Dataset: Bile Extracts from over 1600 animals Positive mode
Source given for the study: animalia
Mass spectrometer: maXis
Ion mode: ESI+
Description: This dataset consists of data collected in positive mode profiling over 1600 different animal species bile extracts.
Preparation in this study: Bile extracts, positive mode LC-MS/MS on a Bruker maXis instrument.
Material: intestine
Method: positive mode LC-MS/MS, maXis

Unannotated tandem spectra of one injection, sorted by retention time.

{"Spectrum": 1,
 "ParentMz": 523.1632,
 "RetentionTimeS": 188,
 "mzs": [125.0932, 130.9744, 151.0357, 165.0568, 165.0872, 181.1048, 214.0629, 215.0637, 239.1342, 268.1195, 271.1014, 273.0760, 274.0843, 275.0731, 281.0374, 281.0663, 293.0537, 312.1622, 314.0538, 329.0705, 329.1010, 330.0742],
 "intensities": [7, 31, 7, 7, 32, 7, 46, 7, 6, 9, 21, 100, 18, 15, 7, 7, 8, 7, 8, 8, 17, 8]}

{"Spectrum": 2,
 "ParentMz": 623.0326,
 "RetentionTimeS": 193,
 "mzs": [269.9354, 287.9454, 289.9435, 290.9285, 291.9359, 329.9536, 331.9526, 333.9500, 351.9593, 353.9478, 393.9696, 413.9788, 415.9725, 455.9885, 457.9880, 475.9902, 477.9909, 478.9843, 540.0058, 541.0096, 558.0178, 623.0317],
 "intensities": [6, 7, 6, 6, 6, 5, 13, 5, 10, 5, 19, 15, 11, 18, 6, 21, 37, 5, 100, 13, 30, 93]}

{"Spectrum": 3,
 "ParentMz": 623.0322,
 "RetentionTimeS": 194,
 "mzs": [125.9898, 287.9479, 289.9415, 291.9375, 329.9571, 331.9503, 333.9502, 351.9569, 353.9578, 373.9624, 393.9700, 413.9742, 415.9733, 455.9878, 457.9829, 475.9943, 477.9890, 478.9729, 540.0035, 541.0093, 558.0175, 623.0328],
 "intensities": [5, 5, 8, 5, 6, 12, 5, 11, 6, 5, 28, 16, 13, 19, 8, 20, 39, 6, 100, 11, 37, 99]}

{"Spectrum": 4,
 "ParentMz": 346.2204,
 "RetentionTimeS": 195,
 "mzs": [97.0659, 97.0967, 111.1124, 120.0093, 121.0984, 123.1154, 125.0954, 138.0210, 139.1102, 140.1165, 144.1018, 151.1109, 162.0201, 183.1197, 185.1157, 203.1250, 241.1142, 241.1446, 242.1449, 269.1356, 287.1520, 346.2244],
 "intensities": [10, 10, 10, 16, 16, 25, 10, 29, 100, 9, 16, 12, 43, 11, 26, 48, 19, 64, 11, 14, 19, 54]}

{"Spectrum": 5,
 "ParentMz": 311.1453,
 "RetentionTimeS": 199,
 "mzs": [95.0401, 115.0520, 141.0640, 145.0979, 159.1160, 162.0646, 178.0189, 182.0788, 193.1101, 202.0487, 204.0731, 207.1050, 215.0260, 220.1937, 229.0742, 239.1421, 242.0686, 249.1550, 258.1479, 267.1597, 309.1294, 311.1442],
 "intensities": [6, 6, 7, 6, 7, 7, 7, 6, 7, 6, 6, 6, 6, 5, 6, 6, 6, 6, 5, 24, 8, 100]}

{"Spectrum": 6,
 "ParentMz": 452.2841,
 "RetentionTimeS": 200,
 "mzs": [104.1071, 116.0101, 132.1010, 153.0399, 160.0770, 185.0660, 200.0756, 207.0358, 243.0972, 244.0831, 272.1522, 273.0923, 296.0745, 323.1332, 338.9982, 354.2350, 359.1211, 372.2309, 380.0908, 408.2938, 435.1442, 452.2845],
 "intensities": [100, 5, 19, 5, 4, 6, 5, 5, 6, 5, 5, 5, 5, 5, 5, 8, 6, 4, 5, 5, 4, 70]}

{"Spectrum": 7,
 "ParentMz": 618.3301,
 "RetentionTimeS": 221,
 "mzs": [159.1117, 225.0719, 289.9422, 290.9307, 309.9479, 331.9541, 343.1319, 344.1404, 351.9600, 353.9458, 393.9717, 413.9750, 415.9692, 455.9873, 457.9807, 475.9932, 477.9864, 538.3718, 539.3716, 540.0068, 540.3800, 558.0150],
 "intensities": [5, 5, 9, 5, 6, 14, 46, 8, 9, 6, 18, 11, 16, 20, 7, 24, 33, 99, 31, 100, 11, 28]}

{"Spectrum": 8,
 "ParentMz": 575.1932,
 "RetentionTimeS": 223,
 "mzs": [130.9748, 132.9749, 133.1010, 191.1027, 192.1060, 237.0902, 240.0777, 241.0820, 261.1004, 269.0792, 270.0876, 297.0753, 297.1654, 298.0805, 299.0911, 300.0945, 301.0880],
 "intensities": [30, 2, 3, 57, 6, 2, 34, 5, 2, 24, 5, 10, 4, 3, 100, 20, 8]}

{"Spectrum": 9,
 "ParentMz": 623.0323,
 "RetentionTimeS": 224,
 "mzs": [269.9362, 287.9482, 289.9442, 290.9303, 291.9396, 311.9509, 331.9534, 347.1743, 351.9553, 353.9544, 393.9683, 413.9748, 415.9722, 416.9510, 455.9888, 457.9817, 475.9950, 477.9897, 540.0054, 541.0102, 558.0161, 623.0330],
 "intensities": [4, 5, 7, 5, 6, 4, 13, 5, 8, 5, 22, 15, 16, 5, 21, 8, 20, 37, 100, 12, 36, 94]}

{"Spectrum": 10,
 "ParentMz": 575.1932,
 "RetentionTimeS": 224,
 "mzs": [109.0931, 130.9770, 134.0991, 191.1035, 192.1071, 240.0784, 241.0820, 265.0706, 269.0823, 273.1671, 281.1011, 295.0906, 297.0690, 297.1107, 297.1684, 299.0900, 300.0916, 301.0882, 311.1129, 326.0773, 327.1352, 504.3388],
 "intensities": [4, 23, 4, 49, 10, 25, 6, 6, 14, 4, 4, 4, 24, 12, 12, 100, 12, 12, 5, 4, 7, 4]}

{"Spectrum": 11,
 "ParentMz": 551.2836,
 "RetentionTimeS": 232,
 "mzs": [107.0861, 109.1002, 113.0581, 133.1013, 148.0016, 151.1152, 199.0189, 199.1499, 200.1358, 275.1214, 277.1196, 277.1429, 373.2276, 375.1977, 375.2462, 376.2527, 377.2331, 377.2680, 437.2813, 437.3105, 455.3147, 551.2798],
 "intensities": [4, 14, 4, 13, 5, 5, 5, 5, 4, 5, 9, 6, 4, 15, 100, 27, 5, 6, 5, 8, 7, 86]}

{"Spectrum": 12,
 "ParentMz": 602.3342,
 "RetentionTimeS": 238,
 "mzs": [107.0851, 121.0989, 135.1147, 147.1151, 149.1315, 157.0867, 159.1149, 161.1301, 163.1463, 175.1494, 189.1559, 201.1659, 215.1771, 257.2234, 397.3072, 415.3173, 504.3691, 505.3672, 522.3752, 523.3792, 524.3810, 602.3367],
 "intensities": [6, 5, 10, 7, 6, 9, 7, 13, 10, 9, 4, 5, 4, 4, 13, 8, 27, 10, 100, 38, 7, 12]}

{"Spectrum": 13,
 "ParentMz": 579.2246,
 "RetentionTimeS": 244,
 "mzs": [130.9758, 153.1264, 193.1186, 194.1220, 211.1308, 242.0936, 243.0972, 301.1059, 302.1105, 303.1042, 309.1019],
 "intensities": [28, 2, 29, 3, 2, 26, 3, 100, 14, 6, 2]}

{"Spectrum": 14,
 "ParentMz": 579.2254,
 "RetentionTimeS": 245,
 "mzs": [130.9759, 193.1182, 194.1216, 211.1296, 242.0934, 243.0982, 301.1065, 302.1093, 303.1033, 309.1034],
 "intensities": [34, 32, 4, 2, 30, 4, 100, 14, 5, 2]}

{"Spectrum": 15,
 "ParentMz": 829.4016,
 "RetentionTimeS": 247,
 "mzs": [153.1253, 171.1349, 279.1239, 301.1066, 303.1239, 357.2397, 373.2319, 374.2332, 375.2476, 376.2425, 397.3121, 398.3097, 415.3179, 416.3218, 433.3344, 549.2679, 550.2672, 551.2803, 552.2175, 552.2849, 552.3837, 553.2949],
 "intensities": [7, 5, 11, 5, 3, 3, 10, 3, 27, 5, 12, 3, 11, 4, 3, 17, 7, 100, 6, 29, 3, 6]}

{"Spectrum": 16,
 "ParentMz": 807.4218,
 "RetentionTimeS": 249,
 "mzs": [111.0759, 135.1152, 153.1260, 154.1304, 171.1359, 172.1415, 255.2104, 257.2206, 261.1168, 279.1250, 280.1296, 281.2239, 282.2289, 283.2472, 297.2152, 299.2325, 300.2397, 315.2275, 317.2504, 353.0797, 431.3185, 449.3260],
 "intensities": [6, 31, 99, 13, 100, 16, 6, 8, 18, 76, 21, 23, 6, 7, 7, 60, 14, 7, 13, 8, 9, 7]}

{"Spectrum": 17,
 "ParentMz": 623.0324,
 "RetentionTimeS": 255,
 "mzs": [125.9905, 287.9480, 289.9447, 291.9385, 331.9520, 349.9635, 351.9578, 353.9532, 393.9711, 395.9646, 413.9770, 415.9706, 455.9856, 457.9828, 475.9932, 477.9887, 478.9896, 540.0055, 541.0106, 558.0162, 559.0175, 623.0317],
 "intensities": [4, 5, 7, 4, 11, 4, 8, 4, 26, 5, 15, 15, 18, 5, 23, 40, 5, 99, 14, 31, 5, 100]}

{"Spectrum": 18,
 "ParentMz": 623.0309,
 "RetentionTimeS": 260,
 "mzs": [204.9702, 289.9393, 290.9290, 291.9379, 331.9522, 351.9593, 353.9543, 373.9642, 393.9706, 395.9642, 413.9756, 415.9714, 455.9859, 457.9857, 475.9924, 477.9884, 478.9823, 540.0057, 541.0087, 558.0171, 559.0217, 623.0322],
 "intensities": [4, 5, 4, 5, 10, 7, 4, 4, 19, 4, 13, 11, 17, 4, 20, 37, 5, 93, 11, 33, 4, 100]}

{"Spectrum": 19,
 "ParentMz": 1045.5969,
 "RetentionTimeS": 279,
 "mzs": [379.2957, 397.3084, 398.3098, 399.3242, 400.3283, 401.3327, 415.3170, 417.3341, 418.3389, 419.3422, 431.3146, 435.3432, 477.2659, 478.2708, 479.2802, 480.2858, 497.2919, 498.2935, 499.2946, 515.3014, 533.3136, 534.3165],
 "intensities": [9, 51, 15, 83, 25, 3, 6, 100, 27, 4, 4, 6, 18, 6, 20, 7, 35, 10, 3, 9, 10, 3]}

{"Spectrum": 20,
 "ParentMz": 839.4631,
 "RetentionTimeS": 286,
 "mzs": [163.1475, 181.1572, 182.1582, 199.1680, 253.1916, 289.1453, 307.1547, 308.1603, 309.1557, 381.3151, 399.3240, 400.3282, 401.3264, 417.3346, 418.3399, 419.3409, 479.2796, 480.2852, 497.2895],
 "intensities": [19, 33, 5, 20, 3, 6, 63, 12, 4, 5, 100, 29, 4, 57, 16, 2, 9, 3, 7]}

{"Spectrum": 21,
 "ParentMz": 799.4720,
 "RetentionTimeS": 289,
 "mzs": [381.3095, 399.3225, 400.3298, 401.3330, 417.3344, 418.3369, 419.3365, 431.3058, 435.3453, 457.3277, 475.3367, 479.2805, 480.2845, 481.2841, 497.2905, 498.2930, 499.2908, 515.3036, 533.3184, 534.3193],
 "intensities": [4, 89, 23, 3, 100, 25, 6, 3, 4, 3, 5, 24, 6, 2, 44, 15, 3, 6, 6, 4]}

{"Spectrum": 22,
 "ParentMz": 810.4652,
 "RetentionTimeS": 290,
 "mzs": [276.1277, 279.1194, 381.3178, 399.3249, 400.3294, 401.3382, 417.3342, 418.3349, 431.3131, 439.3153, 457.3257, 458.3226, 475.3351, 476.3467, 479.2736, 480.2906, 497.2927, 498.2965, 533.3133, 537.2811, 555.2956, 556.3002],
 "intensities": [10, 17, 7, 100, 27, 8, 74, 22, 12, 6, 41, 13, 75, 29, 21, 9, 41, 16, 9, 8, 30, 10]}

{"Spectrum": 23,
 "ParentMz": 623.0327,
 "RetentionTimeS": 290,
 "mzs": [287.9448, 289.9412, 290.9260, 291.9397, 311.9490, 329.9572, 331.9515, 351.9603, 353.9534, 393.9695, 395.9628, 413.9773, 415.9709, 455.9869, 457.9822, 475.9940, 477.9894, 478.9839, 540.0059, 541.0103, 558.0169, 623.0316],
 "intensities": [5, 8, 5, 5, 5, 6, 13, 11, 5, 24, 5, 17, 15, 20, 6, 25, 41, 5, 100, 14, 34, 96]}

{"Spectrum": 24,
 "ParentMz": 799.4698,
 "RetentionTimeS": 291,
 "mzs": [381.3124, 399.2394, 399.3239, 400.3280, 417.3357, 418.3388, 419.3455, 431.3241, 435.3553, 457.3296, 475.3336, 479.2803, 480.2830, 481.2922, 497.1967, 497.2902, 498.2936, 499.2847, 515.3130, 516.3083, 533.3092, 555.2994],
 "intensities": [11, 6, 84, 24, 100, 31, 3, 5, 5, 6, 14, 24, 9, 3, 3, 49, 17, 5, 5, 3, 9, 4]}

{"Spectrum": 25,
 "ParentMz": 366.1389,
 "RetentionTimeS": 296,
 "mzs": [95.0841, 107.9888, 116.0134, 120.0083, 120.9954, 130.0208, 130.0441, 133.1025, 145.0986, 153.1191, 161.9648, 162.0220, 163.0253, 164.0157, 169.0270, 169.0753, 170.0769, 195.0897, 197.1016, 217.0739, 260.1188, 261.1212],
 "intensities": [5, 5, 17, 6, 12, 2, 3, 2, 3, 4, 2, 87, 5, 3, 3, 100, 11, 2, 3, 3, 4, 3]}

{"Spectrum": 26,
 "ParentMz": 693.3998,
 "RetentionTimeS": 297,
 "mzs": [285.1111, 286.1142, 287.1086, 355.2610, 356.2628, 373.2708, 431.2746, 432.2796, 433.2809, 449.2856],
 "intensities": [100, 13, 5, 23, 5, 6, 71, 18, 2, 5]}

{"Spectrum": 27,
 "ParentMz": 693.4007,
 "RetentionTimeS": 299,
 "mzs": [145.0979, 245.1527, 285.1106, 286.1151, 287.1096, 337.2522, 355.2636, 356.2598, 359.2179, 373.2723, 374.2710, 431.2742, 432.2787, 433.2796, 449.2870, 450.2854],
 "intensities": [2, 3, 100, 15, 5, 2, 39, 11, 5, 10, 2, 78, 18, 3, 7, 2]}

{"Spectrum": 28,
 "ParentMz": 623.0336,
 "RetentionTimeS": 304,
 "mzs": [204.9743, 289.9448, 290.9276, 309.9537, 329.9618, 331.9513, 333.9467, 351.9602, 353.9468, 393.9675, 395.9667, 413.9770, 415.9720, 455.9871, 457.9805, 475.9920, 477.9894, 478.9812, 540.0061, 541.0096, 558.0164, 623.0326],
 "intensities": [5, 5, 10, 5, 6, 11, 5, 11, 5, 25, 7, 15, 16, 19, 6, 26, 38, 6, 100, 14, 38, 95]}

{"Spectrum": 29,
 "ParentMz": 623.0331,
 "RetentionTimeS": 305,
 "mzs": [287.9489, 289.9432, 290.9300, 329.9581, 331.9525, 333.9474, 351.9622, 353.9542, 393.9698, 395.9696, 413.9750, 415.9685, 455.9879, 457.9895, 475.9927, 477.9883, 539.9021, 540.0056, 541.0084, 558.0167, 620.3148, 623.0327],
 "intensities": [6, 10, 6, 6, 13, 6, 11, 7, 27, 6, 15, 12, 23, 8, 27, 48, 5, 96, 14, 39, 7, 100]}

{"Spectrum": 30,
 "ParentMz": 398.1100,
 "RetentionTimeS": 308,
 "mzs": [105.0674, 105.9774, 107.0806, 109.1040, 116.0157, 117.9937, 120.0111, 120.9944, 133.0984, 135.1174, 143.0862, 145.0979, 151.9815, 157.0979, 159.1166, 162.0210, 163.0284, 164.0121, 171.1178, 185.1380, 253.1891, 255.2130],
 "intensities": [4, 18, 3, 5, 23, 5, 4, 13, 3, 5, 3, 6, 3, 4, 5, 100, 5, 3, 4, 5, 4, 3]}

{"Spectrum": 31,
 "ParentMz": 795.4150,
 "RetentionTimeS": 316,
 "mzs": [112.0113, 225.0898, 259.0694, 315.0630, 345.2243, 347.0934, 347.1732, 348.1034, 349.0775, 349.1020, 350.0822, 395.3001, 397.3111, 469.2932, 471.3065, 472.3156, 473.3214, 489.3189, 490.3314, 501.3239, 503.3194, 504.3108],
 "intensities": [4, 9, 4, 8, 4, 100, 4, 15, 9, 10, 5, 4, 4, 4, 52, 14, 5, 36, 9, 8, 13, 5]}

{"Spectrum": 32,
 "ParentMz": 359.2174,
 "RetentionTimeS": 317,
 "mzs": [117.0689, 119.0766, 122.0390, 124.0524, 131.0845, 143.0856, 165.1358, 175.0762, 195.0684, 205.0975, 223.1102, 225.1388, 228.0287, 232.0906, 232.1277, 245.0351, 341.2026, 342.2079, 343.2187, 359.2172],
 "intensities": [6, 5, 3, 4, 3, 3, 4, 3, 3, 6, 4, 4, 3, 4, 3, 3, 11, 4, 3, 100]}

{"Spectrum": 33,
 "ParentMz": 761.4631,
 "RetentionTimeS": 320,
 "mzs": [311.1269, 312.1295, 313.1229, 397.3072, 471.3043, 473.3221, 474.3254, 475.3269],
 "intensities": [54, 8, 3, 3, 2, 100, 31, 5]}

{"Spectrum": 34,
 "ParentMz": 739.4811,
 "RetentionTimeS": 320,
 "mzs": [125.0957, 143.1041, 145.0989, 147.1140, 199.1495, 213.1613, 251.1783, 253.1924, 255.2089, 281.2258, 293.2206, 295.2383, 321.2496, 361.2854, 379.2964, 380.2982, 397.2303, 397.3099, 398.3128, 399.3210, 415.3183, 416.3199],
 "intensities": [3, 13, 3, 3, 3, 5, 3, 5, 3, 4, 4, 4, 4, 6, 20, 4, 6, 100, 26, 4, 54, 14]}

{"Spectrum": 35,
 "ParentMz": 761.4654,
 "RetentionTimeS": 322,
 "mzs": [135.1173, 153.1325, 161.1302, 217.1231, 311.1301, 312.1376, 313.1210, 339.2152, 347.2337, 347.2574, 397.3108, 437.1920, 438.1939, 439.1959, 444.2795, 471.3079, 472.3078, 473.3222, 474.3274, 475.3257, 486.3463, 748.4716],
 "intensities": [3, 3, 3, 4, 55, 6, 4, 5, 3, 4, 8, 71, 20, 5, 3, 6, 4, 100, 25, 7, 3, 4]}

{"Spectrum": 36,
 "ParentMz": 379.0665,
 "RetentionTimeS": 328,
 "mzs": [111.9942, 112.0132, 116.0128, 155.0752, 159.1151, 162.0024, 162.0209, 177.9948, 209.0808, 227.1028, 231.0932, 245.1056, 251.1844, 263.1158, 264.1233, 265.1208, 269.1055, 281.1306, 286.1281, 291.0508, 377.2163, 377.2647],
 "intensities": [4, 7, 6, 4, 5, 6, 8, 5, 5, 5, 4, 12, 4, 100, 14, 9, 4, 11, 8, 5, 5, 6]}

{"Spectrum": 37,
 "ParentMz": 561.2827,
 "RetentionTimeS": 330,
 "mzs": [142.9371, 144.9330, 147.0762, 148.0625, 160.9446, 166.0919, 175.1477, 183.9976, 215.1030, 245.0056, 245.0534, 253.1990, 263.1114, 268.2291, 295.0967, 325.2459, 365.2380, 390.2683, 436.2743, 441.3275, 503.3331, 561.2888],
 "intensities": [100, 5, 4, 6, 10, 4, 4, 4, 4, 4, 7, 4, 4, 4, 5, 5, 5, 7, 10, 8, 4, 53]}

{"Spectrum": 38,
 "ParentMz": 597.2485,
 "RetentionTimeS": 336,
 "mzs": [150.9813, 299.1283, 300.1270, 301.1277, 321.1085, 321.2000, 322.1096, 323.1248, 323.2174, 323.2577, 324.1298, 369.2790, 573.2767, 595.3152, 595.3489],
 "intensities": [5, 28, 3, 2, 100, 3, 10, 34, 4, 3, 3, 2, 2, 3, 3]}

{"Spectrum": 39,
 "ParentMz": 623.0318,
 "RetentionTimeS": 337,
 "mzs": [165.0899, 289.9436, 290.9310, 299.1287, 311.9458, 321.1084, 322.1107, 323.1103, 329.9518, 331.9510, 345.1075, 351.9667, 393.9692, 413.9761, 415.9668, 455.9872, 475.9915, 477.9927, 540.0043, 541.0056, 558.0101, 623.0349],
 "intensities": [11, 8, 5, 7, 6, 15, 6, 6, 6, 13, 12, 6, 20, 13, 14, 20, 19, 29, 100, 13, 24, 89]}

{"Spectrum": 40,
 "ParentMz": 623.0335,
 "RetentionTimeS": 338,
 "mzs": [165.0895, 248.9849, 289.9451, 321.1111, 323.1198, 331.9517, 345.1093, 349.1917, 351.9520, 352.9479, 393.9681, 413.9714, 415.9717, 455.9826, 457.9892, 475.9966, 477.9899, 539.9153, 540.0090, 541.0114, 558.0209, 623.0343],
 "intensities": [11, 6, 7, 12, 6, 18, 17, 6, 9, 6, 22, 18, 21, 14, 9, 25, 43, 6, 100, 14, 42, 93]}

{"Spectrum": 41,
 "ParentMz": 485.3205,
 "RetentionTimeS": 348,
 "mzs": [104.0991, 105.0516, 121.1169, 135.1102, 173.1334, 184.0062, 184.0679, 188.1534, 200.0580, 213.0979, 215.1008, 227.1719, 233.1461, 241.1161, 251.1859, 254.0986, 259.2518, 280.0418, 295.1792, 411.3261, 412.3556, 485.3210],
 "intensities": [5, 7, 6, 5, 5, 5, 6, 5, 5, 6, 7, 7, 5, 7, 6, 7, 5, 5, 7, 9, 7, 100]}

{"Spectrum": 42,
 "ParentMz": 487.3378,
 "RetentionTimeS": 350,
 "mzs": [109.0999, 113.0449, 133.0727, 133.0983, 144.0172, 147.1149, 161.1165, 171.1187, 175.1131, 193.1131, 263.1122, 271.1200, 272.1232, 289.1291, 299.1336, 319.1613, 467.3054, 474.2287, 484.2755, 485.2019, 485.3232, 487.3376],
 "intensities": [3, 5, 3, 11, 4, 3, 4, 5, 4, 4, 5, 4, 4, 11, 3, 3, 13, 3, 4, 3, 50, 100]}

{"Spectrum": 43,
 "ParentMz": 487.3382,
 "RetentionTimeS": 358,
 "mzs": [105.0636, 140.0567, 143.0321, 157.1017, 161.1293, 162.0217, 175.1049, 183.0827, 191.0648, 201.0901, 213.1150, 239.0984, 253.0281, 284.1258, 289.1408, 319.1349, 344.1706, 458.1967, 485.2694, 485.2998, 485.3340, 487.3337],
 "intensities": [5, 4, 3, 5, 3, 12, 5, 3, 3, 3, 3, 5, 5, 4, 3, 3, 3, 3, 3, 5, 3, 100]}

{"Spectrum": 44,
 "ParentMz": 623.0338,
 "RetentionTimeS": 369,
 "mzs": [204.9745, 269.9372, 287.9500, 289.9381, 290.9235, 329.9627, 331.9538, 351.9574, 353.9531, 393.9728, 413.9735, 415.9704, 455.9855, 457.9868, 475.9954, 477.9929, 478.9879, 540.0057, 541.0109, 558.0200, 559.0245, 623.0342],
 "intensities": [5, 6, 6, 9, 5, 4, 11, 12, 8, 26, 15, 21, 22, 7, 21, 52, 6, 100, 12, 28, 6, 97]}

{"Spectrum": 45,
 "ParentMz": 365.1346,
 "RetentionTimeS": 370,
 "mzs": [95.0874, 105.0022, 105.0297, 106.0737, 107.0860, 126.0200, 131.9713, 153.0990, 155.0698, 199.1499, 201.1643, 229.1183, 243.0760, 249.1660, 273.1247, 291.0750, 291.1457, 363.2528, 365.1331],
 "intensities": [7, 4, 8, 3, 3, 9, 4, 3, 3, 3, 3, 3, 3, 4, 3, 5, 7, 4, 100]}

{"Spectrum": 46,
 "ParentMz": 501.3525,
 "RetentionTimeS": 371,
 "mzs": [119.0844, 133.0691, 140.0604, 141.0691, 147.9993, 160.0919, 166.9710, 171.0467, 175.1118, 193.0415, 197.0775, 219.0729, 227.0715, 235.0714, 287.1187, 345.0617, 349.1439, 363.3050, 366.1378, 498.2585, 499.3492, 501.3529],
 "intensities": [3, 2, 2, 2, 2, 2, 3, 2, 3, 2, 2, 2, 2, 2, 2, 2, 2, 2, 2, 2, 2, 100]}

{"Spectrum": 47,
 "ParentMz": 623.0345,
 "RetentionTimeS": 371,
 "mzs": [247.9323, 289.9411, 331.9552, 351.9634, 353.9612, 365.1284, 371.9651, 373.9611, 393.9694, 411.9788, 413.9790, 415.9735, 455.9857, 457.9794, 475.9927, 477.9893, 539.8894, 540.0049, 540.9856, 541.0176, 558.0198, 623.0322],
 "intensities": [7, 10, 13, 12, 7, 7, 7, 6, 20, 7, 17, 14, 19, 7, 21, 41, 6, 100, 10, 10, 40, 93]}

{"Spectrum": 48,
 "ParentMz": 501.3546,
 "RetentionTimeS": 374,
 "mzs": [96.9874, 107.0839, 117.0629, 121.1008, 133.0992, 143.0678, 147.1104, 149.0917, 149.1339, 157.0715, 171.1372, 175.1129, 182.0359, 193.0755, 238.0564, 256.0893, 297.1142, 483.1905, 499.3446, 501.3488],
 "intensities": [4, 5, 5, 7, 6, 4, 5, 6, 8, 4, 4, 8, 4, 5, 4, 4, 4, 5, 5, 100]}

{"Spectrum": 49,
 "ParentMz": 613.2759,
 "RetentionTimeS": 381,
 "mzs": [184.0688, 215.0907, 299.1522, 301.1368, 302.1445, 313.1424, 335.1249, 335.2188, 336.1224, 336.2278, 337.1379],
 "intensities": [2, 2, 2, 24, 3, 3, 100, 4, 25, 3, 3]}

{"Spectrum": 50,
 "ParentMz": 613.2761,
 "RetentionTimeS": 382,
 "mzs": [131.0773, 151.1142, 160.9482, 177.9729, 184.0752, 216.1143, 227.1162, 277.1301, 297.1724, 301.1397, 302.1476, 333.1896, 333.2353, 335.0517, 335.1222, 335.2433, 336.1236, 475.1651, 483.2022, 579.3447, 611.3062, 611.3405],
 "intensities": [5, 5, 5, 4, 5, 5, 5, 5, 4, 21, 11, 5, 5, 5, 100, 7, 37, 5, 5, 5, 7, 9]}

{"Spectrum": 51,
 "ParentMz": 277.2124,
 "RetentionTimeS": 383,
 "mzs": [121.0277, 149.0207, 166.9425, 167.0292, 192.0465, 206.0750, 207.0676, 277.2150],
 "intensities": [7, 100, 5, 7, 23, 5, 7, 5]}

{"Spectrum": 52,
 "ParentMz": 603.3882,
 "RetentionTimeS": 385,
 "mzs": [107.0845, 109.1002, 142.9292, 151.0723, 163.0825, 165.0908, 166.0911, 175.0716, 176.0734, 177.0863, 179.0822, 179.1128, 188.0350, 189.1009, 205.1179, 206.1249, 219.1374, 321.0875, 329.0692, 335.1281, 427.3589, 428.3557],
 "intensities": [4, 5, 4, 28, 5, 100, 13, 19, 5, 17, 5, 6, 5, 4, 6, 4, 7, 5, 5, 4, 37, 6]}

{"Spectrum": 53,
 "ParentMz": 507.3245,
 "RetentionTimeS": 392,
 "mzs": [104.9858, 107.0427, 128.9641, 133.0993, 147.1156, 149.0884, 153.1240, 183.1220, 184.0762, 185.1425, 191.1077, 193.1192, 245.0574, 249.0893, 309.0841, 309.1147, 377.2893, 381.1980, 402.1628, 505.2439, 505.3136, 507.3291],
 "intensities": [3, 4, 3, 7, 4, 3, 4, 3, 10, 3, 3, 4, 3, 3, 3, 10, 3, 4, 3, 3, 4, 100]}

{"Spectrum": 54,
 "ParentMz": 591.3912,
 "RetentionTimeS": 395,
 "mzs": [151.0258, 151.0737, 152.0778, 165.0864, 173.0862, 175.0731, 176.0805, 177.0902, 184.0659, 191.1053, 192.1002, 205.1223, 206.1234, 216.0779, 217.0849, 218.0936, 247.0931, 248.0950, 291.0876, 327.1150, 480.3589, 481.3642],
 "intensities": [3, 100, 11, 4, 3, 21, 3, 6, 3, 36, 2, 10, 3, 4, 10, 4, 7, 4, 5, 3, 14, 3]}

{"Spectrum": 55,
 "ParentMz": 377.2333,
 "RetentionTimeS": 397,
 "mzs": [104.9997, 106.9973, 119.0145, 120.0144, 121.0183, 133.1009, 179.0499, 191.0004, 191.0329, 245.0974, 375.2516, 377.2352],
 "intensities": [51, 3, 100, 4, 3, 2, 2, 2, 11, 2, 12, 4]}

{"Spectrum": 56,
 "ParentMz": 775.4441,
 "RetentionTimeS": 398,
 "mzs": [159.0072, 263.1957, 313.1791, 314.1811, 315.1794, 399.2145, 400.2177, 401.2136],
 "intensities": [32, 6, 38, 7, 2, 100, 23, 7]}

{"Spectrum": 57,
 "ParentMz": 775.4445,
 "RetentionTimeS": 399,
 "mzs": [159.0073, 263.1967, 313.1791, 314.1821, 315.1741, 399.2151, 400.2190, 401.2138],
 "intensities": [41, 6, 42, 7, 2, 100, 20, 6]}

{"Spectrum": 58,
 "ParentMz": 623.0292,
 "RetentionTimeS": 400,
 "mzs": [245.9381, 287.9478, 290.9318, 291.9392, 329.9590, 331.9497, 351.9674, 353.9529, 393.9694, 413.9702, 415.9691, 455.9520, 455.9868, 457.9629, 475.9945, 477.9913, 539.8677, 540.0042, 541.0067, 558.0170, 559.0095, 623.0343],
 "intensities": [5, 6, 5, 7, 6, 15, 6, 10, 20, 12, 13, 8, 17, 6, 17, 34, 5, 100, 14, 28, 5, 88]}

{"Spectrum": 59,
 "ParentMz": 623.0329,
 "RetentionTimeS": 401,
 "mzs": [125.9895, 287.9521, 289.9414, 290.9217, 291.9296, 329.9664, 331.9537, 333.9523, 349.9637, 351.9630, 393.9685, 413.9763, 415.9705, 416.9611, 455.9886, 457.9890, 475.9933, 477.9908, 540.0062, 541.0087, 558.0193, 623.0348],
 "intensities": [6, 6, 11, 8, 6, 6, 14, 6, 6, 11, 24, 13, 14, 6, 26, 8, 30, 39, 100, 15, 28, 82]}

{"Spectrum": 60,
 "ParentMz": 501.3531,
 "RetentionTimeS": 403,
 "mzs": [121.0672, 127.0323, 129.0736, 133.0989, 163.0820, 175.0614, 184.0704, 215.0840, 217.1187, 227.1181, 232.0883, 295.1179, 309.2112, 327.1568, 331.1754, 397.1639, 499.2685, 499.3399, 501.3532],
 "intensities": [4, 5, 4, 4, 4, 4, 3, 4, 3, 6, 4, 4, 4, 4, 5, 4, 9, 30, 100]}

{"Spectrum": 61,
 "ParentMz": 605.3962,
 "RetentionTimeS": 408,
 "mzs": [101.0351, 106.0787, 109.0981, 141.0188, 142.9415, 151.0746, 157.0960, 159.1120, 165.0887, 166.0966, 184.0737, 229.1944, 239.0493, 248.1105, 263.1185, 283.1075, 285.1202, 307.2184, 310.1095, 349.0234, 353.3267, 603.3856],
 "intensities": [6, 6, 8, 7, 6, 8, 6, 7, 100, 12, 11, 6, 6, 7, 6, 7, 10, 5, 5, 5, 6, 9]}

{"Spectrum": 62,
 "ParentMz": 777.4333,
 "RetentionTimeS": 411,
 "mzs": [153.1273, 161.1239, 184.0709, 199.1495, 213.1623, 217.1282, 227.1794, 253.1963, 255.2059, 263.1075, 309.0946, 363.3056, 364.3040, 381.3058, 399.3304, 625.4244, 643.3317, 643.4393, 644.4474, 645.4429, 661.4468, 662.4536],
 "intensities": [24, 7, 16, 8, 14, 13, 11, 16, 10, 6, 7, 7, 6, 10, 8, 6, 7, 100, 38, 10, 14, 10]}

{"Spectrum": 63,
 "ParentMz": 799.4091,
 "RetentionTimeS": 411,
 "mzs": [109.1024, 184.0730, 185.0789, 285.1132, 309.1051, 415.3153, 665.4222, 666.4385, 667.4456, 668.4299, 683.3729, 683.4222, 685.4164, 701.4414, 702.4232, 703.4337, 719.4517, 720.3641, 720.4478, 721.3792, 721.4589, 722.4460],
 "intensities": [5, 45, 4, 6, 4, 6, 5, 4, 7, 4, 6, 11, 4, 17, 7, 6, 100, 7, 42, 8, 14, 8]}
